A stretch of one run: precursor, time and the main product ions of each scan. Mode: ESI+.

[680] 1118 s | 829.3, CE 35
232.2(124)
354.9(120)
572.2(119)
581.3(175)
589.4(672)
692.9(125)
714.8(461)
734.6(164)
735.7(100)
769.1(185)
792.3(109)
792.9(188)
793.6(115)
809.1(111)
810.1(154)
810.8(997)
811.4(999)
812.4(748)

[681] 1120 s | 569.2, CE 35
328.1(32)
454.9(85)
474.8(52)
475.9(30)
508.3(99)
509.2(999)
533.7(38)
550.8(281)
551.6(207)

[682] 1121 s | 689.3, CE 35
515.3(62)
575.2(999)
594.7(41)
595.8(40)
629.1(304)
652.9(79)
653.8(32)
670.1(56)
671.0(312)
672.1(48)

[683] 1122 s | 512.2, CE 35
168.0(113)
204.0(234)
366.2(129)
398.0(52)
417.8(166)
418.8(101)
439.2(41)
440.1(65)
448.9(39)
449.9(42)
451.1(200)
451.9(44)
466.0(56)
468.1(64)
470.9(59)
476.0(79)
493.3(346)
494.2(999)

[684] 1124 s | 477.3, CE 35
236.1(307)
247.1(236)
335.3(93)
347.0(151)
362.2(67)
363.1(120)
364.1(118)
380.9(80)
382.7(231)
383.9(150)
406.2(319)
432.6(140)
440.8(108)
442.3(302)
443.4(96)
457.0(96)
458.9(999)
460.1(401)

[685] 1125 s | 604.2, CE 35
489.9(323)
507.4(103)
508.3(452)
509.8(389)
510.8(151)
543.4(299)
544.4(999)
550.0(240)
559.5(120)
560.7(130)
565.9(88)
567.6(353)
568.3(417)
583.3(125)
584.3(160)
585.3(427)
586.1(807)
586.9(300)

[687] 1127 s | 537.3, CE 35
381.3(203)
477.3(444)
519.2(999)
520.3(60)

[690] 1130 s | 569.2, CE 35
328.0(37)
454.4(32)
455.0(49)
475.0(49)
508.7(311)
509.3(999)
532.9(36)
550.0(51)
550.7(236)
551.5(296)

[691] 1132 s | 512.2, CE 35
167.9(138)
204.0(210)
366.1(161)
396.3(77)
398.1(82)
418.0(113)
418.9(118)
440.3(85)
451.2(310)
467.3(64)
476.1(75)
483.8(73)
491.8(89)
493.2(379)
494.0(999)
495.1(225)
502.7(131)
503.7(82)

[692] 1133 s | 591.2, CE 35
476.9(86)
496.7(111)
497.9(50)
531.3(999)
546.2(85)
547.2(92)
549.3(42)
555.0(55)
572.5(173)
573.2(243)
574.0(84)

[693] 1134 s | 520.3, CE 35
405.9(37)
425.9(36)
426.8(39)
477.3(999)
478.3(118)
483.7(67)
501.8(349)
503.1(111)

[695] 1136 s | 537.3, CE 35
381.2(246)
477.3(579)
518.8(187)
519.4(999)
520.4(69)

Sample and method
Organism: Homo sapiens
Acquired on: Thermo LTQ XL
Preparation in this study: Sweat pooled, frozen, lyophilized; SDS-PAGE in 2 gels (175 ug peptides or 2 ug protein), slices excised, in-gel digested, reversed-phase nanoLC-MS/MS (Easy-Spray PepMap) on LTQ XL.
Method: gel loaded with 175ug_Peptide
Treatment: exercise on treadmill
Material: sweat
Fraction: gel slice 4
Sample: chromatography: Reversed phase; Easy-Spray PepMap 50µm x 150µm, 100Å, 2µm
Data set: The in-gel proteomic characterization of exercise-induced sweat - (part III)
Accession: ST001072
